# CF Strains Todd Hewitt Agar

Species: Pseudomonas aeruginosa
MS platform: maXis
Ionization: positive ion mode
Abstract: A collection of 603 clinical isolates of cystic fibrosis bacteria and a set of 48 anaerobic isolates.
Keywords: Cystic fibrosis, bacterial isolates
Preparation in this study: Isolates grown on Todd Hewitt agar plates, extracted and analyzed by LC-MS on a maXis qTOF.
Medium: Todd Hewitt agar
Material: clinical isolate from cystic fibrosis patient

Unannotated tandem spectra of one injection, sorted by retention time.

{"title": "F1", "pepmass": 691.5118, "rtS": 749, "mz_array": [115.0736,135.0016,162.0547,181.7966,203.1260,225.1041,226.9524,241.0751,242.2866,325.2137,326.2147,339.1075,365.0460,423.1165,429.7133,449.2577,465.2521,467.2064,484.1584,516.3499,517.0593,526.7508,541.7065,575.4843,577.5176,578.8991,579.3898,580.3861,581.3890,631.0940,647.4261,652.9948,675.6084,689.4981,689.6805,691.5149], "intensity_array": [7,5,6,8,5,7,12,6,6,6,6,6,5,6,7,6,12,10,5,6,7,5,6,7,6,6,10,7,7,7,6,5,5,22,6,100]}

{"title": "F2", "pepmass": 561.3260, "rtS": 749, "mz_array": [82.0760,139.0716,144.9846,183.0666,184.8894,190.1267,208.8866,229.1035,286.9945,310.3170,333.2065,336.2949,338.9317,354.1218,357.1509,367.3856,389.2883,396.2142,410.0881,423.8897,424.9915,440.2525,446.2375,457.2809,499.1404,505.4402,511.1366,515.3218,525.4208,533.5892,551.6252,558.5194,559.3829,559.5199,559.6063,561.3298], "intensity_array": [14,10,11,20,13,11,10,16,11,11,11,11,10,10,10,11,11,10,10,14,14,12,12,13,11,12,11,26,11,13,11,10,72,58,13,100]}

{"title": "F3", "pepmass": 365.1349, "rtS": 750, "mz_array": [90.9783,138.9025,151.9721,158.9640,161.0259,183.1926,195.0977,220.0882,247.1652,270.1406,297.0556,307.1132,324.3100,349.3263,363.1748,363.2658,365.1399], "intensity_array": [75,82,54,75,98,55,69,81,66,66,63,42,39,79,37,100,82]}

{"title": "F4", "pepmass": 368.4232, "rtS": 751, "mz_array": [95.0808,120.9813,132.9872,138.9769,142.1113,176.0652,177.0848,184.8882,237.1114,239.1022,268.1502,276.0991,276.1883,282.2772,304.9074,310.3115,313.1545,322.3071,324.3245,325.3304,338.3369,349.1578,349.3232,358.3029,359.0144,360.8965,366.2182,366.3780,366.8881,368.4230], "intensity_array": [5,4,4,5,4,2,4,4,5,5,3,2,3,3,4,2,4,3,19,6,2,4,3,3,3,4,3,4,2,100]}

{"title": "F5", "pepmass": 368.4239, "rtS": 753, "mz_array": [78.9754,91.9264,96.9236,117.0692,148.1342,149.1230,155.0679,161.0181,162.0515,168.9665,175.0609,176.0629,188.0702,188.9900,189.9834,190.8887,256.0060,283.2573,313.1834,313.7007,324.3256,325.3268,326.3390,338.8279,350.3185,364.9950,366.3445,368.4237], "intensity_array": [4,3,4,7,6,5,3,3,4,4,4,5,5,3,3,3,5,5,5,5,15,7,4,4,3,3,3,100]}

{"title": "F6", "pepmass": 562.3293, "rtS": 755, "mz_array": [125.0215,135.0008,158.9615,186.9924,202.9583,216.9409,248.9405,270.2484,282.2734,291.8739,299.3055,310.2986,310.3477,327.3026,327.3386,353.2273,355.9374,356.3501,357.9317,358.1386,359.3435,384.9963,423.4016,437.2262,469.3101,478.3307,515.3305,523.1783,542.5103,559.3769,559.5161,559.5728,560.1873,560.3914,560.5162,562.3239], "intensity_array": [43,39,35,42,32,34,40,45,40,31,55,31,38,34,38,34,34,29,34,33,29,32,36,42,30,30,70,37,34,56,100,44,36,60,86,77]}

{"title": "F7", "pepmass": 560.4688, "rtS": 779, "mz_array": [127.1475,135.0031,200.0624,227.9511,241.0984,242.2945,243.9435,253.2236,256.0183,260.1540,265.1379,298.3444,313.1899,323.1680,327.3268,370.2429,372.1809,379.1974,399.2408,423.0691,424.1984,480.2442,491.2764,496.1927,512.5278,516.3287,535.6131,537.3766,557.3422,557.4257,557.4902,558.3752,558.4493,558.4954,558.6053,560.4619], "intensity_array": [65,55,62,71,73,61,71,47,57,66,49,44,48,68,58,60,47,53,58,58,43,55,61,68,47,49,69,65,64,58,100,45,69,68,62,48]}

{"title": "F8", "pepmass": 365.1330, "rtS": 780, "mz_array": [80.9484,115.8483,154.8845,161.0178,175.1117,226.9498,253.7838,261.1360,287.1107,289.8253,301.1666,307.1505,309.1292,324.3233,344.9694,349.1320,349.3214,363.1282,363.1926,363.2305,365.1300], "intensity_array": [73,30,63,54,89,76,54,40,60,51,33,52,62,100,66,70,43,60,47,26,63]}

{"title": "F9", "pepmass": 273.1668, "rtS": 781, "mz_array": [100.0781,105.0667,115.0601,123.0917,130.0623,131.0782,132.1016,133.0607,135.0043,146.0629,147.0671,149.0717,150.0759,159.0655,162.0815,168.0733,172.0787,173.0866,175.0621,175.0906,176.0665,184.0729,186.0507,188.0706,189.0751,191.0394,191.0614,199.0654,199.0963,200.0680,202.0847,217.0691,218.0631,228.0982,234.7999,256.2537], "intensity_array": [16,15,14,9,24,12,10,13,35,26,21,15,10,20,10,10,13,11,100,15,11,13,12,53,14,9,10,12,10,9,13,10,13,13,10,11]}

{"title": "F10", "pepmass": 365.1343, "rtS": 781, "mz_array": [90.9770,117.0928,154.0595,163.0754,168.0812,169.8124,183.1824,230.9959,240.2595,245.0628,324.3201,363.1703,363.2006], "intensity_array": [100,77,65,52,83,66,82,74,69,77,65,45,63]}

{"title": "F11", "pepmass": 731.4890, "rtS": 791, "mz_array": [81.0736,89.0625,90.9761,111.1198,123.1160,125.1381,164.0031,176.0600,208.8912,216.9246,226.9539,239.2306,251.2379,252.8727,256.9034,301.2116,320.8637,404.2454,467.8270,478.8553,480.8444,589.5265,590.5151,591.5300,592.5336,663.5335,685.5897,686.4373,687.3605,687.4346,687.5311,688.4433,688.5441,727.9764,729.0329,729.4113], "intensity_array": [14,12,21,12,13,13,12,12,12,18,13,13,14,20,12,12,13,12,13,12,12,14,17,60,24,20,12,100,13,80,19,20,14,15,13,13]}

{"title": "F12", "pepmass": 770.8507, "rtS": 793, "mz_array": [90.9743,101.8881,108.0567,110.0730,133.0839,158.9637,159.1379,164.0083,176.0682,195.0038,197.8532,200.9523,226.9516,226.9846,242.2887,287.1752,294.9366,294.9792,329.0957,362.9268,414.8708,430.9157,431.9031,455.1615,463.7561,498.9039,505.3220,565.1280,577.4962,588.8303,598.8581,619.4991,631.7258,701.4215,756.8405,768.4680], "intensity_array": [12,11,12,15,11,13,19,13,16,20,12,24,100,24,11,17,14,12,14,41,12,31,12,13,11,21,12,11,13,11,11,12,12,12,14,12]}

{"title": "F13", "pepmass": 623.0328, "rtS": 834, "mz_array": [145.0533,182.9555,191.9543,223.0468,275.9608,298.1834,303.9194,311.0584,313.9542,316.9411,321.8689,359.4408,379.4031,393.9617,398.9394,404.8215,407.9835,411.9119,421.9173,446.7646,457.9519,465.4226,471.8607,475.0746,476.9179,477.9865,484.9438,489.5161,500.2267,507.1286,539.9951,558.0208,571.2736,589.1918,600.8686,623.0306], "intensity_array": [35,36,34,35,40,41,31,33,38,38,41,54,33,38,31,36,36,32,33,42,39,31,36,30,30,58,40,37,36,34,53,34,33,44,40,100]}

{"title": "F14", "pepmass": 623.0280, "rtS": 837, "mz_array": [80.0674,186.9623,192.9073,204.9654,224.9810,279.8883,287.9439,290.0117,298.9050,312.9353,353.9484,374.8904,380.4031,393.9674,394.8487,400.4341,411.7993,413.2731,425.3342,429.4521,434.9322,439.8422,454.3731,472.9370,473.8842,477.9869,488.0882,488.9625,512.7810,540.0127,540.1048,541.0173,542.0073,558.0249,619.8507,623.0286], "intensity_array": [30,36,35,35,33,42,34,33,30,30,33,58,33,88,43,40,37,35,30,47,31,30,45,31,49,64,31,39,40,100,41,31,37,73,39,57]}
